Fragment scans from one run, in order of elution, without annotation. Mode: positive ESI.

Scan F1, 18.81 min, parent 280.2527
137.1565 (2); 149.0580 (2); 156.0824 (3); 163.1017 (2); 165.0630 (4); 170.0247 (2); 184.2272 (3); 224.1591 (4); 243.2151 (2); 245.1815 (36); 262.1964 (7); 263.1849 (100).

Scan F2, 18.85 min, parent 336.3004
139.1084 (22); 162.0734 (18); 191.2035 (14); 218.1188 (13); 222.2773 (29); 226.9787 (30); 234.0546 (52); 248.1831 (13); 249.2809 (18); 259.2794 (26); 266.1938 (14); 276.2709 (47); 280.2335 (18); 292.2022 (36); 294.1998 (75); 301.1172 (17); 308.0381 (16); 319.3560 (100).

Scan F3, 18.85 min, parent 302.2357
203.9202 (2); 217.1217 (2); 218.1266 (7); 226.1953 (2); 267.2111 (4); 285.2210 (6); 302.2358 (100).

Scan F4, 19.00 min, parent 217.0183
109.0456 (4); 110.8613 (7); 118.9174 (8); 128.9997 (13); 133.0576 (14); 135.0468 (4); 137.0799 (6); 147.0585 (17); 154.9497 (81); 157.1401 (69); 158.0332 (5); 161.1343 (9); 173.0683 (93); 175.1215 (11); 175.9994 (4); 189.2160 (5); 199.0395 (100); 199.9971 (5).

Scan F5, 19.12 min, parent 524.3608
184.0258 (60); 185.0812 (23); 186.1056 (18); 339.3365 (4); 464.3919 (2); 479.4696 (2); 504.3734 (3); 506.4008 (100); 507.4521 (8).

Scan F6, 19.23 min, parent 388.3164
161.1857 (8); 185.0341 (5); 189.0580 (8); 220.1535 (5); 223.1803 (13); 258.2791 (5); 269.3317 (16); 273.2134 (7); 278.9886 (5); 284.2412 (4); 288.3058 (5); 303.2064 (14); 325.3234 (10); 343.2150 (32); 347.3143 (14); 353.4108 (9); 370.1980 (42); 371.3386 (100).

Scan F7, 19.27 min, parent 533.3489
194.9661 (10); 313.3807 (12); 432.3532 (30); 441.3922 (13); 445.5196 (11); 451.2479 (23); 461.2379 (13); 466.3938 (10); 471.7145 (15); 472.4935 (9); 474.3792 (24); 475.3375 (35); 487.8813 (26); 488.5488 (96); 489.5197 (13); 498.5181 (13); 515.5228 (100); 516.5137 (55).

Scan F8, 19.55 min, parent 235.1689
109.0364 (3); 111.0575 (4); 123.0368 (8); 128.9796 (3); 132.9921 (4); 137.0408 (5); 151.0103 (13); 161.1191 (3); 163.0777 (4); 165.1375 (11); 175.0791 (10); 179.1735 (21); 189.1045 (6); 192.9467 (25); 199.1319 (7); 207.1584 (7); 217.1333 (100); 218.2304 (4).

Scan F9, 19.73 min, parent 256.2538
219.1882 (7); 220.1920 (7); 221.1653 (50); 238.2275 (13); 239.1913 (100).

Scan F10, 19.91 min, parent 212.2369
95.0932 (3); 111.0871 (2); 114.0725 (3); 128.1335 (4); 137.0906 (3); 139.0800 (2); 142.1134 (2); 156.1263 (2); 170.0823 (3); 177.0726 (37); 195.1179 (100); 196.1191 (3).

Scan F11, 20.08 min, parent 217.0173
80.9355 (6); 107.1277 (5); 111.0033 (4); 115.1100 (5); 119.0698 (11); 129.0190 (6); 130.0467 (11); 132.9938 (12); 135.0815 (8); 147.1475 (14); 155.0711 (85); 157.0821 (47); 161.1168 (17); 173.0109 (77); 175.1368 (15); 189.1147 (7); 199.1353 (100); 199.9910 (5).

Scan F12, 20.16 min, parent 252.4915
81.1081 (2); 111.0626 (2); 123.0421 (3); 135.0467 (2); 137.0873 (4); 151.1209 (5); 161.1517 (2); 193.0019 (9); 196.1884 (3); 210.1075 (2); 211.0190 (8); 217.2184 (35); 234.2115 (7); 235.1617 (100); 236.2307 (10).

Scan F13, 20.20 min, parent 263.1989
95.0660 (6); 121.1073 (5); 123.0885 (6); 135.0323 (18); 137.1727 (5); 149.0328 (14); 151.1726 (5); 161.1004 (8); 163.1282 (15); 165.1160 (8); 175.1862 (31); 177.1732 (6); 179.2052 (6); 189.1057 (13); 193.2497 (5); 207.2156 (7); 245.2186 (100); 246.1736 (10).

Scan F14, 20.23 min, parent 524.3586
184.0056 (14); 184.9453 (3); 185.9881 (5); 440.2488 (4); 463.2596 (33); 464.3450 (7); 489.4765 (2); 504.5010 (3); 506.4088 (100); 507.3425 (9).

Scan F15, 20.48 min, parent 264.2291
95.0973 (11); 109.1459 (9); 121.1251 (6); 135.1422 (9); 137.1093 (7); 151.1653 (9); 163.2135 (8); 167.1424 (5); 169.1146 (6); 191.1801 (8); 195.0228 (7); 205.2108 (6); 206.1212 (30); 223.1470 (5); 231.2073 (6); 247.2346 (100); 248.1152 (6); 249.2844 (11).

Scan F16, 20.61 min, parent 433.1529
159.0438 (2); 215.1513 (9); 222.9811 (8); 243.2177 (2); 244.9671 (8); 271.1826 (12); 279.0652 (25); 320.9980 (30); 322.9588 (5); 335.1444 (80); 377.0587 (100); 378.0988 (7); 415.2953 (4); 416.3169 (6).

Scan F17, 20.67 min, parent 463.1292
128.9923 (5); 193.1533 (6); 305.3532 (6); 321.3811 (5); 333.3208 (12); 340.4203 (6); 377.9185 (9); 401.2894 (7); 403.3509 (25); 406.5002 (5); 407.2995 (9); 408.2823 (5); 417.3349 (7); 419.4614 (18); 420.4305 (37); 445.2335 (100); 446.2909 (52); 454.8839 (7).

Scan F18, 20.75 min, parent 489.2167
117.0099 (4); 128.9537 (2); 147.0202 (15); 321.0283 (62); 347.0779 (2); 377.0910 (100); 403.1515 (2); 433.1531 (40); 489.2161 (79).

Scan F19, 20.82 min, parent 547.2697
220.9391 (13); 443.4146 (12); 459.5385 (18); 461.3806 (27); 462.1710 (22); 463.1513 (19); 465.3576 (17); 485.6606 (16); 487.3951 (12); 489.2721 (14); 490.1062 (12); 491.3318 (14); 503.3370 (12); 511.6086 (9); 522.0359 (9); 528.5365 (9); 529.5431 (53); 530.4374 (100).

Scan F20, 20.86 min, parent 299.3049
102.8703 (99); 170.9717 (100); 199.7969 (86); 214.0423 (92); 238.2614 (96); 262.2859 (84); 281.1872 (88).

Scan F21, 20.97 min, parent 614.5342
140.0710 (7); 358.1577 (2); 363.3248 (2); 460.4958 (9); 461.5447 (3); 475.4848 (24); 476.5167 (8); 501.4976 (4); 502.4933 (100); 503.4778 (17); 542.7484 (3); 596.4947 (5); 597.4897 (12); 599.7085 (3).

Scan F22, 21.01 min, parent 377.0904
147.0115 (2); 223.0467 (3); 279.0626 (9); 321.0294 (100); 322.0940 (4); 345.2307 (3); 359.2650 (6).

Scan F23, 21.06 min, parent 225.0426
105.0330 (25); 109.1359 (8); 114.1003 (7); 117.9395 (7); 123.1159 (9); 129.1674 (9); 134.0324 (7); 147.0441 (12); 151.1922 (7); 166.9572 (70); 168.1864 (7); 182.1546 (10); 183.1320 (7); 184.8881 (11); 184.9797 (8); 209.0288 (100); 211.0078 (19).

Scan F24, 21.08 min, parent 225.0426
79.9903 (4); 113.0716 (4); 123.1088 (4); 124.9643 (5); 137.1364 (11); 151.1731 (5); 166.1929 (3); 167.0307 (10); 168.0639 (4); 179.1971 (14); 183.0917 (23); 184.0968 (7); 189.1565 (12); 190.1087 (4); 207.1707 (90); 208.1001 (13); 209.0198 (100); 211.0512 (15).

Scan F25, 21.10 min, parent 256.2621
111.1154 (2); 116.0382 (2); 124.0299 (2); 129.1621 (2); 143.1235 (2); 151.1615 (3); 156.9437 (3); 165.1830 (3); 171.1750 (2); 172.0865 (3); 186.1838 (3); 219.1889 (6); 221.1621 (45); 238.1584 (19); 239.2205 (100); 240.2750 (2).

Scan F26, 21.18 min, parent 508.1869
149.0759 (11); 166.9918 (5); 203.1022 (5); 223.1015 (9); 224.0284 (11); 297.0798 (10); 298.1183 (10); 370.9895 (5); 372.1379 (37); 422.4187 (8); 424.2640 (14); 445.1171 (9); 446.1232 (70); 451.2864 (4); 463.0808 (27); 464.1204 (100); 465.4898 (5); 491.4214 (23).

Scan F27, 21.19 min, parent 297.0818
95.0844 (47); 105.8706 (39); 121.0996 (42); 135.1156 (32); 157.9673 (38); 185.2126 (30); 261.2173 (37); 279.2326 (100); 280.2317 (46); 281.0503 (90).

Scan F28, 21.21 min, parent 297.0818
157.0707 (2); 165.1517 (2); 183.0694 (3); 185.2201 (2); 193.1281 (2); 219.0926 (8); 237.2072 (3); 239.1925 (3); 251.1835 (2); 261.2477 (9); 262.3256 (11); 279.1605 (60); 280.2387 (16); 281.0395 (100); 282.8924 (2).

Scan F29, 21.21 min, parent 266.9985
91.0942 (2); 95.0851 (8); 98.9827 (2); 109.1004 (5); 111.1175 (2); 117.8511 (2); 123.1164 (4); 164.9192 (2); 169.0857 (5); 223.9775 (9); 224.9786 (100); 227.9253 (9); 232.2140 (3); 237.9211 (4); 249.2193 (5); 250.2264 (3).

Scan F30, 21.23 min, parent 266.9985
95.0986 (7); 109.1289 (8); 123.0738 (11); 149.0380 (7); 165.0644 (10); 169.0862 (16); 179.2136 (9); 203.1313 (10); 206.9713 (11); 209.1093 (6); 211.1983 (9); 221.1710 (16); 225.1290 (8); 231.1729 (21); 232.2398 (9); 248.2435 (13); 249.2534 (100); 250.2914 (33).

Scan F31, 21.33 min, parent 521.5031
183.9881 (7); 242.1893 (13); 245.2238 (3); 263.2569 (8); 280.2260 (100); 461.4251 (3); 485.4084 (2); 503.4695 (7); 504.4602 (33).

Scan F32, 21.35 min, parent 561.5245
245.2354 (4); 246.3025 (5); 247.2821 (3); 263.2307 (6); 264.2849 (19); 265.3052 (6); 280.2383 (61); 281.2274 (100); 282.2304 (70); 461.4148 (4); 479.1615 (2); 504.3884 (7); 525.5507 (3); 543.4696 (6); 544.5071 (4).

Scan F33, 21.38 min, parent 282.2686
245.1993 (3); 246.2203 (4); 247.2046 (38); 264.2651 (11); 265.2114 (100).

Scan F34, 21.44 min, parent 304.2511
163.1707 (2); 175.1439 (2); 189.1232 (6); 191.0437 (3); 203.1569 (7); 245.1933 (2); 269.2233 (21); 286.2272 (12); 287.2099 (100).

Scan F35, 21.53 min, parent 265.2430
81.0177 (3); 95.0622 (4); 109.0878 (3); 110.0958 (4); 123.0841 (3); 136.1370 (3); 138.1003 (3); 149.1816 (4); 150.1214 (4); 151.0942 (6); 163.1319 (5); 164.1718 (4); 165.1277 (5); 166.1269 (5); 177.1403 (4); 206.1122 (4); 245.1917 (8); 247.2076 (100).

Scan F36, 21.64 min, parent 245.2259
94.9964 (7); 106.9870 (7); 109.0289 (11); 118.9969 (16); 121.0206 (33); 123.0546 (20); 133.0113 (48); 135.0275 (33); 137.0241 (13); 147.0387 (68); 149.0334 (50); 161.0586 (98); 163.0519 (71); 175.0895 (100); 177.2018 (13); 189.0981 (81); 203.1221 (37); 217.1297 (34).

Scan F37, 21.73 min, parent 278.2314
114.1390 (3); 123.1319 (2); 136.1301 (3); 142.0393 (2); 149.0485 (5); 156.1143 (3); 163.1722 (6); 173.1883 (3); 177.1684 (4); 184.0133 (2); 194.1767 (5); 208.1908 (2); 222.2446 (3); 223.2094 (3); 243.2237 (29); 260.2680 (15); 261.2546 (100).

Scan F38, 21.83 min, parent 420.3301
171.1378 (21); 266.2840 (100).

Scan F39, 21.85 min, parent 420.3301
171.0906 (35); 266.2716 (49); 267.2718 (9); 403.2636 (100); 420.3352 (63).

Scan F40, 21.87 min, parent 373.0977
128.9539 (10); 135.0379 (6); 266.9980 (10); 268.9966 (24); 283.2628 (93); 284.2661 (33); 285.0124 (9); 287.0061 (32); 313.1062 (5); 357.0668 (100).

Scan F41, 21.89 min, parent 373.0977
283.2974 (20); 284.2543 (5); 355.3400 (7); 356.2166 (3); 357.0721 (100).

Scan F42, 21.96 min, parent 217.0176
111.0540 (7); 114.0737 (8); 119.0971 (35); 129.0316 (20); 132.9521 (100); 146.1487 (5); 147.0463 (95); 155.0131 (61); 156.1644 (9); 157.0979 (100); 157.9572 (20); 158.9430 (10); 161.0975 (56); 173.0709 (71); 175.1003 (39); 175.8577 (8); 189.1891 (15); 199.0988 (79).

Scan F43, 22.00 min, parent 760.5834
183.9470 (100); 184.9235 (4); 256.0682 (2); 281.0830 (8); 282.0417 (5); 463.3049 (3); 503.2108 (4); 504.2897 (4); 505.2724 (13); 506.1430 (3); 575.6143 (4); 606.7064 (7); 673.4840 (2); 675.5812 (4); 699.5067 (3); 717.2963 (4); 742.7610 (8); 743.6010 (20).

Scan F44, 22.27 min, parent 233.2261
81.0311 (14); 83.0811 (5); 93.0650 (3); 95.0550 (15); 107.0267 (10); 109.0673 (14); 121.0565 (33); 123.1399 (14); 135.0583 (84); 137.0599 (24); 149.0491 (86); 151.0923 (28); 163.1234 (67); 165.1929 (4); 177.1317 (48); 191.1466 (19); 205.1546 (10); 233.2243 (100).

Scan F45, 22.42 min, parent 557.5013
278.2865 (14); 279.0753 (20); 402.3639 (16); 423.3507 (18); 425.3721 (14); 426.9107 (18); 472.3359 (52); 473.2896 (17); 476.4156 (36); 497.4770 (19); 499.3180 (25); 512.9033 (18); 514.0140 (20); 522.0938 (24); 522.7176 (16); 526.3065 (16); 539.6445 (60); 540.5195 (100).

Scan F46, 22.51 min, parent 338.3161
128.9966 (9); 148.9778 (6); 205.1662 (9); 210.1715 (6); 233.2661 (6); 240.2701 (7); 254.0143 (14); 268.2567 (8); 275.2955 (16); 278.1724 (14); 279.0125 (12); 280.1515 (5); 295.2316 (9); 296.2116 (30); 302.3715 (17); 303.2979 (42); 320.3152 (100); 321.3843 (57).

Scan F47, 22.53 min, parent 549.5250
265.3083 (13); 268.3246 (27); 269.2121 (32); 280.2145 (50); 281.2876 (100); 462.3446 (19); 463.7950 (12); 464.4865 (16); 475.5063 (10); 478.4056 (10); 488.3046 (9); 489.4488 (26); 491.4845 (11); 492.3482 (11); 506.2698 (16); 531.3868 (58); 532.4329 (25); 540.7566 (21).

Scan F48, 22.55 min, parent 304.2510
135.1115 (2); 149.1062 (3); 175.1749 (3); 177.2078 (3); 189.1365 (6); 191.1099 (3); 201.0737 (4); 202.1017 (13); 203.1919 (5); 220.1391 (3); 245.1819 (3); 259.2576 (3); 269.1730 (25); 286.2434 (13); 287.2128 (100); 288.0574 (3).

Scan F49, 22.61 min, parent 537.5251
251.2122 (4); 252.1626 (4); 268.2265 (59); 269.2347 (100); 270.3038 (52); 281.1599 (8); 282.0170 (8); 452.2797 (5); 455.3291 (3); 474.3181 (3); 477.3992 (4); 478.5653 (4); 479.5421 (3); 504.1882 (15); 505.1815 (10); 519.5065 (23); 520.2213 (53); 521.1665 (35).

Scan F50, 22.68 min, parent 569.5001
219.1514 (14); 289.9169 (17); 324.9688 (22); 409.3580 (15); 465.4058 (100); 469.0905 (23); 483.3607 (60); 484.2576 (42); 485.1545 (35); 507.2000 (20); 509.2968 (50); 510.6000 (21); 534.2355 (15); 538.5798 (21); 551.6114 (96); 552.5629 (40); 553.4413 (44); 561.2574 (47).

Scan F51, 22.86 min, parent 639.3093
337.0238 (2); 338.0262 (3); 339.0284 (2); 393.0857 (4); 394.0892 (7); 395.0910 (7); 471.1243 (2); 526.1833 (13); 527.1852 (27); 582.2451 (20); 583.2478 (100); 639.3108 (14).

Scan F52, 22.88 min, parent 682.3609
393.0859 (4); 525.1793 (16); 581.2419 (100); 637.3050 (51).

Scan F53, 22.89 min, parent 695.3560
332.2061 (8); 362.1765 (10); 391.1365 (11); 397.1069 (16); 467.4370 (7); 563.4509 (15); 572.5573 (8); 597.6094 (11); 610.3455 (30); 632.3583 (10); 657.6866 (9); 659.2772 (43); 660.5998 (15); 667.2678 (11); 677.4051 (9); 678.6055 (9); 686.8217 (100); 687.6396 (8).

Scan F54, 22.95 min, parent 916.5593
147.1166 (3); 239.0466 (3); 337.0233 (18); 393.0861 (27); 469.1168 (9); 525.1795 (50); 581.2422 (100); 637.3049 (8).

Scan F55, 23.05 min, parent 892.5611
256.2631 (12); 393.0856 (6); 525.1796 (21); 581.2417 (100); 637.3044 (31).

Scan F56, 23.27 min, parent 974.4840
280.2102 (11); 338.0864 (21); 366.3344 (23); 505.5798 (9); 637.3862 (100); 659.6757 (29); 660.5470 (29); 677.5945 (48); 714.5550 (4); 741.9570 (11); 793.1791 (35); 825.5770 (5); 889.1832 (12); 914.1940 (17); 931.1882 (39); 936.6364 (18).

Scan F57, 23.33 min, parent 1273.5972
525.1634 (12); 581.2881 (38); 637.3498 (100).

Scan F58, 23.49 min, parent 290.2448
101.0766 (6); 137.0858 (4); 151.0244 (21); 162.7960 (5); 189.1385 (7); 192.1474 (5); 206.0359 (5); 217.2026 (7); 229.2610 (4); 231.0818 (6); 232.9426 (10); 247.0656 (5); 248.1866 (9); 249.2021 (6); 262.2905 (9); 272.2488 (74); 273.1934 (100); 274.2567 (7).

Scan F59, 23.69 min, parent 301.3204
135.1513 (7); 137.1583 (7); 149.0549 (10); 173.1478 (9); 183.0832 (6); 189.0979 (7); 206.0729 (6); 233.2908 (6); 245.2674 (11); 256.2679 (9); 259.1627 (10); 265.0081 (6); 267.1761 (6); 269.1700 (7); 273.2876 (17); 283.3359 (100); 284.2952 (33); 285.1495 (22).

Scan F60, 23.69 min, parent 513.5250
128.9531 (4); 154.8290 (3); 256.2631 (50); 257.2668 (100); 258.2695 (45); 338.9806 (3); 374.9629 (3); 452.1241 (2); 482.2640 (3); 493.3672 (2); 509.4375 (2).

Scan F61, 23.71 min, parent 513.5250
256.2602 (44); 257.2531 (100); 258.2551 (49); 496.4808 (2).

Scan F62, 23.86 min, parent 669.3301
181.0258 (17); 189.0310 (2); 227.0463 (3); 245.0935 (7); 283.1089 (12); 313.1194 (28); 339.1715 (3); 353.1866 (3); 369.1820 (100); 383.1984 (3); 501.1438 (4); 557.2053 (53); 613.2674 (97); 669.3301 (46).

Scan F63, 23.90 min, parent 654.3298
350.2123 (2); 409.3605 (2); 494.3279 (2); 533.4235 (2); 551.3037 (2); 569.5224 (4); 572.5776 (3); 577.5124 (2); 594.5255 (3); 596.5477 (10); 609.9496 (2); 636.2887 (14); 637.3873 (100).

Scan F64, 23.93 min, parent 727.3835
381.2946 (4); 472.2911 (13); 484.8539 (7); 521.3743 (5); 581.6067 (7); 585.3817 (5); 625.2740 (11); 629.5963 (11); 642.2267 (6); 664.5337 (5); 667.6389 (14); 668.6198 (20); 669.4234 (100); 670.8746 (5); 686.0742 (6); 691.7924 (8); 709.7203 (15); 710.4004 (15).

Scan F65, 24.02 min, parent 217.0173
83.1112 (3); 105.0079 (2); 111.0347 (5); 119.1209 (2); 128.9209 (5); 147.1638 (9); 155.0521 (66); 157.0933 (81); 161.1348 (2); 173.0495 (100); 173.8128 (3); 175.1375 (2); 185.0476 (4); 189.0916 (4); 199.0843 (56).

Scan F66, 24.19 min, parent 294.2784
149.1397 (2); 156.1528 (3); 163.1459 (3); 165.1716 (3); 170.0818 (4); 179.1882 (3); 196.2509 (2); 198.2041 (3); 210.1555 (3); 212.2372 (3); 221.2365 (2); 238.2286 (2); 259.2061 (39); 265.2272 (6); 276.2527 (5); 277.2287 (100); 278.1814 (3).

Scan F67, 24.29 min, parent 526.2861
104.1065 (4); 167.9795 (22); 184.0731 (6); 185.0769 (3); 465.2342 (100); 483.2453 (4); 526.2866 (68).

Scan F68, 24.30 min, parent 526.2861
167.9518 (4); 465.3015 (100); 466.2688 (8); 470.2869 (2); 508.4084 (14); 509.4918 (4).

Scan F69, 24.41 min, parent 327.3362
98.9838 (100); 121.8412 (8); 164.9199 (25); 174.9926 (23); 209.0992 (11); 245.2296 (8).

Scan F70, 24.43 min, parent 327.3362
123.0393 (6); 133.1681 (10); 175.0506 (16); 177.1642 (9); 193.1179 (9); 197.1499 (8); 213.1008 (7); 250.0546 (7); 251.0161 (100); 252.0775 (16); 253.2812 (16); 266.1849 (5); 267.1424 (26); 268.2620 (8); 282.2741 (9); 295.3273 (14); 309.2982 (60); 310.2347 (15).

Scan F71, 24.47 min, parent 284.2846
164.1259 (2); 185.1321 (2); 213.1779 (2); 214.2637 (2); 228.1809 (2); 247.2191 (5); 248.2221 (15); 249.2177 (49); 266.2568 (26); 267.2245 (100).

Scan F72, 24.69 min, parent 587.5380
306.2324 (35); 341.4059 (20); 348.1190 (17); 441.4247 (15); 446.4472 (34); 447.4073 (15); 489.4101 (22); 490.5796 (17); 499.4037 (19); 525.3800 (26); 527.4173 (54); 528.5220 (14); 529.5825 (42); 551.4974 (24); 552.3505 (16); 569.4211 (100); 570.3334 (47); 572.4510 (14).

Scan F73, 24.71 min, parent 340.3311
127.9067 (14); 172.0072 (28); 186.0228 (22); 200.0355 (18); 246.8865 (13); 267.2672 (100); 275.1755 (13); 298.3084 (36); 303.2173 (15); 308.8510 (13); 312.3265 (60).

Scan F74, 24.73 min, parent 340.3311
172.0338 (17); 186.0485 (23); 200.1382 (10); 209.0817 (14); 241.9869 (13); 252.3194 (11); 266.2339 (14); 267.2120 (73); 268.3020 (10); 278.3305 (12); 280.2915 (56); 282.1795 (12); 285.2833 (10); 298.1270 (24); 299.3129 (18); 312.3603 (56); 322.2986 (100); 323.2420 (33).

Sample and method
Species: Homo sapiens
Mass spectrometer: LTQ Orbitrap Velos
Time: 7 hours
Material: Calu-3 2B4 cells
Treatment: icMERS-CoV infection
Method: lipidomics, positive mode
Study: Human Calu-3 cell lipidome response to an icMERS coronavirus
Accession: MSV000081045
